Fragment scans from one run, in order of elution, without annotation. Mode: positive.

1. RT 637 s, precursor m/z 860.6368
mz,intensity
227.957,88
279.204,75
315.153,123
440.500,84
441.297,999
441.687,79
442.301,392
443.309,133
479.334,144
567.439,75
584.407,117
585.523,106
660.787,82
702.884,85

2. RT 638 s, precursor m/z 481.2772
mz,intensity
197.850,108
207.960,102
226.958,181
329.132,106
337.745,119
440.459,114
440.964,125
441.296,999
442.300,371
442.398,119
446.778,117
462.712,110
479.282,104
479.359,123

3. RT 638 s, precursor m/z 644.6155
mz,intensity
226.950,111
248.165,108
264.268,999
265.264,118
282.279,128
404.915,101
444.996,90
600.612,114
612.609,114
630.616,776
631.629,94
640.404,91
641.410,155
641.450,110

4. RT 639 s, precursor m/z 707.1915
mz,intensity
124.937,344
129.990,364
184.071,999
226.948,404
233.174,364
265.960,390
300.957,377
320.855,377
321.850,351
356.075,390
415.050,377
436.963,351
615.104,351
641.523,357

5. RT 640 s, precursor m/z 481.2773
mz,intensity
267.137,99
291.238,84
352.913,104
362.023,101
392.159,79
402.804,93
405.848,89
411.120,89
441.296,999
441.462,88
442.302,192
443.288,81
461.429,84
479.237,83

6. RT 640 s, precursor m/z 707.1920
mz,intensity
125.015,697
195.145,779
223.062,732
282.946,651
287.009,674
293.214,790
362.931,720
371.099,674
373.176,662
445.119,999
487.352,755
543.059,720
561.295,732
705.507,743

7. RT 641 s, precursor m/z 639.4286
mz,intensity
174.939,557
200.100,471
227.224,500
255.232,528
302.204,528
311.295,999
441.303,480
459.235,528
485.294,547
506.935,528
591.281,490
591.315,567
636.589,519
637.451,701

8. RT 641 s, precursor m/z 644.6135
mz,intensity
121.869,106
168.095,90
222.090,93
249.229,104
252.268,98
264.269,999
282.274,228
442.863,101
483.367,90
540.915,98
612.600,145
630.617,766
641.414,133
642.416,106

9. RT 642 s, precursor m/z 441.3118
mz,intensity
129.987,583
207.966,337
231.091,349
232.767,343
307.826,331
316.161,343
372.949,331
406.233,343
417.908,343
435.463,337
436.198,313
438.239,999
439.250,343
439.339,644

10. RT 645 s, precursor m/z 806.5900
mz,intensity
125.004,208
146.982,526
158.965,321
184.073,999
226.950,529
603.539,236
605.552,312
625.518,284
628.534,265
670.605,325
672.643,271
749.509,221
804.552,391
806.587,261

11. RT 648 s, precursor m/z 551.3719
mz,intensity
136.117,517
177.112,812
191.816,482
264.277,526
278.282,999
393.227,580
394.400,571
402.433,473
427.216,464
463.299,500
481.260,732
485.794,526
518.331,651
527.996,598

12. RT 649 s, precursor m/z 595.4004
mz,intensity
136.087,398
173.075,999
184.884,573
226.953,384
289.920,398
401.265,475
415.249,377
458.281,384
469.260,412
525.248,468
525.289,580
537.350,412
558.331,503
561.316,433

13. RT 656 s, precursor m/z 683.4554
mz,intensity
168.100,633
214.999,682
226.953,974
268.162,670
441.951,621
493.290,621
613.346,877
614.345,694
617.312,707
648.409,718
666.677,828
679.465,999
680.723,658
681.413,962

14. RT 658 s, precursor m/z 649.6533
mz,intensity
158.960,130
204.811,108
226.954,172
252.268,177
264.269,987
265.271,177
282.277,156
490.801,109
498.913,173
630.614,999
631.625,307
632.622,229
645.602,120
647.418,144

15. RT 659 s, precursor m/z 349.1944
mz,intensity
132.026,412
158.817,453
158.958,443
161.853,463
197.973,412
231.085,391
273.835,463
276.693,659
281.900,608
312.120,463
318.113,525
346.144,618
347.164,999
347.682,412

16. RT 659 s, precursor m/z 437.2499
mz,intensity
150.019,650
156.076,558
173.079,534
217.104,720
295.224,616
298.869,639
300.960,592
304.970,999
341.286,546
376.932,627
397.122,697
410.370,755
434.206,639
434.666,546

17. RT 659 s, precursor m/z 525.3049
mz,intensity
159.988,504
160.194,504
184.890,582
243.151,469
253.278,478
271.194,686
306.664,452
333.220,512
339.118,452
399.191,530
455.315,764
455.780,721
456.312,999
523.332,461

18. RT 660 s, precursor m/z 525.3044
mz,intensity
121.990,524
156.076,582
226.946,485
265.028,562
266.065,504
291.215,514
321.861,553
323.927,611
455.312,640
458.217,562
492.804,601
518.327,524
521.198,533
522.603,999

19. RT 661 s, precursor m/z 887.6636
mz,intensity
226.954,202
242.931,78
268.143,74
270.203,75
315.156,74
430.908,125
455.312,999
456.273,96
456.315,398
457.315,156
469.326,75
523.476,84
801.529,75
816.506,106

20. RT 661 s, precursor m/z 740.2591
mz,intensity
226.948,140
381.300,112
431.087,199
432.081,144
433.087,138
449.094,206
450.113,125
451.097,242
470.926,119
671.622,167
699.208,999
700.208,462
701.208,582
702.205,277

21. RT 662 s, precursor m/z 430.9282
mz,intensity
114.042,108
149.024,168
151.902,99
156.002,108
158.965,329
226.919,104
226.950,999
250.005,104
253.161,103
265.164,103
294.944,103
428.275,127
429.270,207
429.320,134

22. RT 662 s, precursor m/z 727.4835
mz,intensity
137.099,697
146.972,603
184.074,999
226.954,832
434.961,645
459.201,531
472.352,645
525.289,645
525.353,572
573.236,572
633.026,541
658.362,780
698.449,583
721.357,655

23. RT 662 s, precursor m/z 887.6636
mz,intensity
147.963,77
277.044,75
289.198,73
348.744,84
410.954,75
441.309,90
455.270,126
455.313,999
456.317,335
457.313,166
497.191,87
646.749,80
816.520,81
884.576,76

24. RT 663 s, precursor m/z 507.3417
mz,intensity
144.078,689
199.097,597
204.085,999
205.095,655
240.087,609
254.882,677
265.961,701
317.127,643
382.192,597
438.226,620
441.299,976
442.293,655
443.253,689
505.820,655

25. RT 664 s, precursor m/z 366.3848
mz,intensity
94.913,202
95.085,175
97.102,179
114.093,185
126.098,195
155.037,202
181.160,192
182.105,182
184.011,189
198.186,192
279.267,205
331.337,344
349.349,999
364.177,225

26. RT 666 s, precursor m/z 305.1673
mz,intensity
113.059,314
129.986,438
160.976,306
206.969,328
275.041,314
277.876,277
280.869,409
287.057,263
287.108,372
303.104,999
303.139,365

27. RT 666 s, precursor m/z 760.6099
mz,intensity
124.997,163
158.968,102
159.958,121
171.142,102
184.073,999
226.955,133
240.241,107
300.890,106
488.885,135
556.862,213
756.542,143
757.464,242
757.566,158
758.621,184

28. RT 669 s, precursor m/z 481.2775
mz,intensity
227.126,259
260.805,259
266.965,269
268.094,254
279.098,254
347.015,357
375.201,305
376.199,300
381.003,362
398.154,305
411.229,285
441.291,999
478.830,295
479.220,269

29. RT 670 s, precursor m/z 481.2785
mz,intensity
209.041,569
250.185,315
278.106,309
312.087,321
377.242,412
419.239,315
423.225,357
433.319,478
441.301,999
446.290,399
463.371,660
478.164,339
478.238,303
479.249,605

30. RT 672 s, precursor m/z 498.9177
mz,intensity
129.974,101
153.978,90
158.966,234
165.089,133
172.010,127
202.975,90
226.950,999
227.956,105
362.922,139
455.313,226
456.313,96
463.282,102
496.256,144
497.303,150

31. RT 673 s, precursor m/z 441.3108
mz,intensity
153.091,365
186.089,439
211.984,365
233.158,382
243.937,365
244.126,365
275.117,544
301.178,431
309.160,390
337.138,504
341.305,382
371.234,365
438.237,999
439.221,390

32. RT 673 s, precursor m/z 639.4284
mz,intensity
120.008,519
158.963,617
226.954,558
259.073,548
261.175,500
325.217,539
404.306,734
431.953,695
507.324,509
549.490,588
553.295,999
570.315,803
614.477,578
637.381,666

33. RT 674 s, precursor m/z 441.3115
mz,intensity
120.971,680
133.084,659
226.952,691
233.919,563
260.221,691
312.184,552
372.191,637
373.234,531
401.285,956
438.239,999
439.236,797
439.266,776
439.375,595
439.429,531

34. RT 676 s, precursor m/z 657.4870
mz,intensity
158.968,82
189.111,75
213.075,80
226.951,155
368.873,77
430.907,88
433.228,75
589.478,999
590.483,248
591.495,106
638.322,95
639.418,93
654.419,179
655.557,86

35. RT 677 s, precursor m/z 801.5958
mz,intensity
158.962,593
184.072,859
226.950,485
228.200,411
362.926,457
441.296,495
461.899,299
528.873,271
566.884,271
731.421,341
780.118,280
783.818,299
797.622,355
799.481,999

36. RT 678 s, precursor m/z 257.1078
mz,intensity
120.988,694
129.001,745
159.093,880
167.080,677
189.086,880
191.023,965
192.823,931
228.176,677
231.040,999
239.160,914
240.150,880
255.079,694
255.124,999
255.159,677

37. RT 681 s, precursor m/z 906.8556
mz,intensity
226.950,999
292.972,128
294.938,166
343.228,114
362.932,162
445.139,147
498.900,189
551.348,126
566.890,168
634.881,385
702.863,228
903.571,305
904.569,319
904.682,120

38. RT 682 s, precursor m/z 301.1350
mz,intensity
142.063,848
184.892,465
205.940,999
208.027,581
224.143,569
227.087,546
261.146,534
283.177,348
299.110,500
299.196,592

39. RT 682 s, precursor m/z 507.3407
mz,intensity
179.151,352
217.099,336
229.103,336
237.057,347
265.962,369
288.151,363
304.969,299
337.128,288
397.206,299
437.237,443
469.324,449
470.322,358
505.278,321
505.399,999

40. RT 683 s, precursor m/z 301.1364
mz,intensity
162.958,461
162.991,439
185.894,472
195.120,592
243.121,735
283.173,592
284.174,417
289.053,713
299.148,999
299.220,417

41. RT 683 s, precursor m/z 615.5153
mz,intensity
173.076,121
226.947,165
232.980,117
299.065,141
311.165,143
339.224,130
438.274,143
441.295,132
479.405,143
600.577,172
612.404,125
612.877,119
613.341,999
613.527,136

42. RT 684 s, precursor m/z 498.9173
mz,intensity
158.966,207
226.950,999
232.982,81
276.012,82
294.943,266
333.111,82
362.923,110
455.315,163
455.818,85
458.945,85
460.998,88
462.310,92
463.265,87
497.270,148

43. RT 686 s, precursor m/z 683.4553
mz,intensity
165.087,303
209.056,326
269.209,285
270.971,262
362.930,294
429.381,258
481.262,258
601.284,267
613.346,493
615.491,999
616.500,429
680.286,285
681.415,574
681.587,371

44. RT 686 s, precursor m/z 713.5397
mz,intensity
129.988,199
184.072,262
226.958,180
330.896,189
374.284,189
419.223,180
430.912,233
442.871,183
510.327,205
589.473,258
645.535,192
710.469,205
711.427,999
711.946,202

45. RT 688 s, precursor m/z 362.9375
mz,intensity
111.043,104
121.047,130
134.844,108
149.025,117
158.964,650
161.871,110
193.088,112
226.952,999
227.958,168
260.176,108
294.937,152
361.146,240
361.229,150
361.320,108

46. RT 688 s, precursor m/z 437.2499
mz,intensity
165.017,703
223.804,774
245.147,689
305.301,619
315.168,619
320.111,619
329.161,732
349.197,830
391.312,661
405.336,760
430.743,943
434.223,999
435.229,689
435.349,943

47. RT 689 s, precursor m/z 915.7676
mz,intensity
146.982,84
173.079,148
174.077,86
200.954,92
226.951,140
227.198,166
304.352,84
362.931,125
469.366,999
470.332,98
470.369,238
471.358,118
605.545,98
714.556,86

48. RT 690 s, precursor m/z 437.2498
mz,intensity
283.787,560
305.117,472
315.158,461
320.225,659
321.857,549
325.896,593
333.013,461
361.347,439
372.823,527
373.157,659
374.974,648
433.867,999
434.194,439
435.238,549

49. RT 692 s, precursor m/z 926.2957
mz,intensity
226.955,527
227.957,289
281.051,377
341.015,407
355.070,999
359.026,486
362.928,389
371.100,869
372.099,504
429.088,374
445.117,642
505.105,295
922.014,642
923.017,380

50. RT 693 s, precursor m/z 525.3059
mz,intensity
200.864,682
224.167,743
229.076,682
241.056,707
244.127,731
247.205,694
283.261,731
323.079,694
343.076,840
414.252,767
522.303,816
522.635,767
523.295,999
523.434,694

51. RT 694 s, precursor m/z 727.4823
mz,intensity
159.116,331
178.119,370
184.077,584
226.950,999
248.222,331
264.267,314
265.968,342
310.916,342
320.232,320
469.933,359
619.618,410
663.440,331
685.438,370
725.439,421

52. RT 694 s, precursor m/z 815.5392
mz,intensity
120.990,377
158.943,404
184.075,979
226.952,999
228.958,457
248.206,443
313.133,384
364.933,377
611.966,450
758.533,437
811.597,695
812.602,410
812.661,543
813.626,470

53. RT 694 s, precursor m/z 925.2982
mz,intensity
226.952,344
299.059,517
304.672,190
355.067,769
356.068,294
357.070,210
371.098,373
372.099,314
429.085,344
445.121,242
446.117,205
859.540,326
922.008,999
923.011,346

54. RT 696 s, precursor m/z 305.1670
mz,intensity
126.926,379
129.984,303
187.054,331
236.987,269
240.118,282
259.993,344
275.064,475
289.713,441
291.908,441
300.829,255
303.108,434
303.117,427
303.131,999
303.191,365

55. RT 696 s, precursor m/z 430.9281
mz,intensity
156.101,82
158.964,123
177.091,69
179.111,68
209.919,69
226.951,999
265.167,85
375.201,83
397.230,70
428.253,103
428.369,69
429.269,75
429.322,208
429.368,215

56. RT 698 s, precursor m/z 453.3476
mz,intensity
187.036,999
188.036,432
205.045,281
249.098,249
256.955,314
314.964,253
383.311,230
385.175,281
386.234,230
387.172,263
419.257,235
449.352,258
451.224,342
451.257,394

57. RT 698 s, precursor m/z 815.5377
mz,intensity
135.015,568
185.079,482
266.277,525
270.977,853
277.032,474
282.864,603
681.353,500
717.901,457
811.619,577
812.600,999
812.635,672
812.785,525
813.489,457
813.667,818

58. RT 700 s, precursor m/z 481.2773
mz,intensity
127.043,357
210.135,285
236.984,376
397.162,292
413.354,357
441.290,999
441.333,344
442.292,324
443.132,370
443.291,292
443.341,311
445.174,338
474.306,338
475.185,285

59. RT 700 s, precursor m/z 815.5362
mz,intensity
158.965,259
184.074,590
226.949,999
264.265,293
273.059,234
287.145,267
373.142,251
381.909,238
532.849,242
708.475,238
784.600,263
811.596,322
811.741,297
813.477,518

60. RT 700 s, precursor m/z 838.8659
mz,intensity
115.084,188
146.980,178
226.954,999
357.062,135
430.913,229
498.912,171
499.901,167
566.887,254
634.869,199
702.869,345
766.814,125
771.491,256
771.635,184
776.501,121

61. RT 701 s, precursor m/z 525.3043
mz,intensity
158.978,606
210.118,606
248.202,565
252.268,918
253.072,606
275.036,999
285.230,615
393.211,585
453.782,656
465.438,565
522.297,596
522.597,787
523.283,636
523.598,787

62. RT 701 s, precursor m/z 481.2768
mz,intensity
159.141,348
309.119,292
333.216,320
390.813,269
394.214,297
411.318,286
412.242,325
433.328,281
439.141,297
441.298,999
465.073,292
478.294,359
478.406,325
479.335,286

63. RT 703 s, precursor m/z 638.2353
mz,intensity
145.959,188
226.951,898
228.952,188
265.278,198
296.946,215
362.927,999
430.914,400
498.900,239
569.304,447
621.744,232
634.448,229
635.118,279
635.463,235
636.114,286

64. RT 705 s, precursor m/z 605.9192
mz,intensity
147.066,411
173.079,506
265.965,441
266.996,281
281.050,726
285.008,329
355.071,999
400.974,540
415.043,251
472.896,307
569.319,246
603.398,316
603.510,298
603.555,394

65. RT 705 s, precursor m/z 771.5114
mz,intensity
158.965,203
184.075,250
193.246,193
226.951,999
227.959,178
278.135,133
355.250,170
362.928,273
391.899,133
430.910,228
498.903,255
566.885,225
616.496,155
634.875,148

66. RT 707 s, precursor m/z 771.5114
mz,intensity
125.001,200
158.962,264
184.074,246
226.951,999
280.179,185
333.943,174
362.926,594
430.916,374
432.917,174
498.900,469
566.879,475
768.578,238
769.591,206
769.708,180

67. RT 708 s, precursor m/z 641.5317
mz,intensity
129.987,80
214.116,38
231.082,45
265.974,37
283.257,44
343.193,43
366.370,41
468.959,39
566.885,38
567.472,43
575.519,37
630.035,50
638.406,37
639.409,999

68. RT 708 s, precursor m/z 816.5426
mz,intensity
184.072,472
226.951,506
266.259,363
313.887,342
431.217,363
521.465,363
648.398,438
686.073,370
720.341,370
753.658,370
814.424,493
814.564,356
814.643,999
815.040,383

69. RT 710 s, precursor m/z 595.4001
mz,intensity
226.950,500
252.270,506
264.268,993
265.961,538
282.283,399
287.033,373
353.896,392
430.932,417
478.842,373
525.326,525
526.288,493
558.568,449
562.342,411
576.567,999

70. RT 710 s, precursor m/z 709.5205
mz,intensity
129.986,116
226.954,124
243.937,124
255.190,120
295.169,122
469.935,116
495.264,116
641.508,999
642.512,545
643.513,186
706.470,149
706.510,132
707.454,198
707.587,103

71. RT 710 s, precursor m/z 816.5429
mz,intensity
112.085,422
158.959,436
177.109,395
184.071,718
226.950,824
243.080,416
270.988,355
272.020,382
345.027,422
370.961,409
386.271,395
540.910,376
641.508,999
776.543,395

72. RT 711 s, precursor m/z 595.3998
mz,intensity
127.041,243
147.124,281
217.099,270
243.122,274
264.269,559
265.263,389
266.280,270
460.934,258
525.291,621
526.290,374
559.573,401
576.569,999
577.575,501
593.364,551

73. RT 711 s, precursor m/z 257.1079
mz,intensity
108.878,658
177.117,738
183.081,556
185.989,443
212.922,772
213.131,738
224.141,522
236.017,454
239.144,556
255.058,556
255.186,999

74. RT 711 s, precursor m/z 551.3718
mz,intensity
108.087,534
176.041,692
186.082,663
194.892,603
243.121,999
268.258,534
271.152,633
287.149,574
298.337,831
303.098,574
328.148,554
481.260,722
503.236,534
508.298,603

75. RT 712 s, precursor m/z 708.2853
mz,intensity
184.074,109
383.079,125
612.175,147
641.512,762
642.517,313
651.206,334
652.198,166
653.208,249
667.235,999
668.242,650
668.740,135
669.234,561
670.235,147
671.221,142

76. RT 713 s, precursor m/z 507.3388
mz,intensity
105.112,323
224.246,358
232.140,303
236.237,832
254.246,363
264.269,293
265.281,570
364.219,323
437.143,303
437.238,475
459.219,308
472.820,308
492.479,999
505.302,686

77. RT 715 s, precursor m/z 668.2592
mz,intensity
120.986,236
133.087,232
171.114,232
226.951,999
311.294,232
320.966,261
341.304,367
532.481,334
535.120,236
624.824,228
648.608,236
664.199,224
664.466,342
665.442,240

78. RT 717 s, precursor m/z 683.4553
mz,intensity
203.912,626
218.917,999
271.132,565
342.022,545
422.877,615
448.420,555
530.889,626
551.334,575
575.554,555
598.321,606
613.341,666
617.521,575
667.659,585
679.480,615

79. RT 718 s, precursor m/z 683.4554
mz,intensity
138.135,651
181.092,523
213.102,592
265.074,592
265.965,709
325.921,651
369.187,523
454.058,581
479.858,581
526.992,558
609.032,523
615.512,558
616.562,999
635.625,616

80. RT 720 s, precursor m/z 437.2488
mz,intensity
184.074,860
240.239,707
260.938,845
269.132,707
293.999,722
327.950,722
343.231,738
352.365,676
353.120,922
402.254,860
434.410,676
435.188,876
435.221,999
435.266,722

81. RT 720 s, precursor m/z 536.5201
mz,intensity
95.086,82
129.987,187
226.951,93
246.221,79
262.253,999
263.254,301
264.274,197
265.962,365
280.260,182
284.297,85
331.353,93
370.185,85
518.498,598
519.496,332

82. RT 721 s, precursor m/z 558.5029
mz,intensity
121.102,415
129.064,364
216.926,358
226.952,999
265.964,383
277.154,308
295.970,327
371.225,314
381.299,346
420.744,364
421.095,371
422.873,364
544.340,358
556.424,346

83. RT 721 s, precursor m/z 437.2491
mz,intensity
140.016,740
165.001,493
219.023,826
239.022,592
269.098,518
323.186,580
349.305,740
351.745,999
371.265,789
376.010,506
388.790,543
390.203,839
433.224,666
435.369,641

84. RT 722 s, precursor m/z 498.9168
mz,intensity
158.962,379
226.953,999
230.944,113
265.962,113
294.938,314
333.188,115
362.924,262
396.168,135
455.314,187
468.835,131
495.795,165
496.256,121
497.245,147
497.369,109

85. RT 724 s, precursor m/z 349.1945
mz,intensity
107.086,387
175.949,317
207.880,359
213.015,310
217.111,500
289.222,324
301.848,387
302.357,387
309.000,359
310.906,359
315.115,464
347.094,366
347.129,366
347.165,999

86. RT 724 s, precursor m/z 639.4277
mz,intensity
197.971,567
200.123,423
226.945,406
248.100,466
311.116,457
364.931,432
368.953,440
434.899,432
503.037,415
506.954,449
569.319,999
637.374,508
637.474,593
637.538,483

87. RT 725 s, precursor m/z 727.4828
mz,intensity
147.081,509
226.955,999
238.155,367
265.967,735
325.307,367
351.200,425
372.289,341
418.873,354
554.885,457
590.943,361
591.357,560
593.853,341
691.453,400
725.438,457

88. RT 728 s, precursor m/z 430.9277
mz,intensity
158.963,220
165.098,99
171.067,79
215.087,98
226.952,999
261.123,82
294.937,114
297.148,81
362.917,82
415.252,105
428.286,82
429.174,90
429.314,180
429.377,190

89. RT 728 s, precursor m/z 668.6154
mz,intensity
158.963,903
163.014,758
243.946,662
265.958,710
283.254,626
341.313,758
370.360,794
378.893,710
430.914,999
446.811,650
466.275,674
601.363,686
632.375,686
651.422,722

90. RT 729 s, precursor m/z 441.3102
mz,intensity
130.988,737
149.030,712
171.061,662
259.083,587
287.094,674
303.187,799
341.191,587
388.809,824
409.299,724
429.473,612
436.070,599
438.295,774
439.234,999
439.345,799

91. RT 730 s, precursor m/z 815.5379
mz,intensity
103.979,221
158.963,251
184.072,999
239.094,229
281.053,221
284.028,210
299.064,225
327.258,210
460.959,214
624.863,221
811.715,276
812.611,276
813.610,236
813.680,313

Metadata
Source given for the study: Homo sapiens
MS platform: maXis
Preparation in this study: Samples extracted with ethyl acetate or methanol; analysed by LC-MS/MS on a maXis qTOF instrument.
This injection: clinical group: cystic fibrosis; extract: ethyl acetate
Project: Lung cysticFibrosis tandemMS
Repository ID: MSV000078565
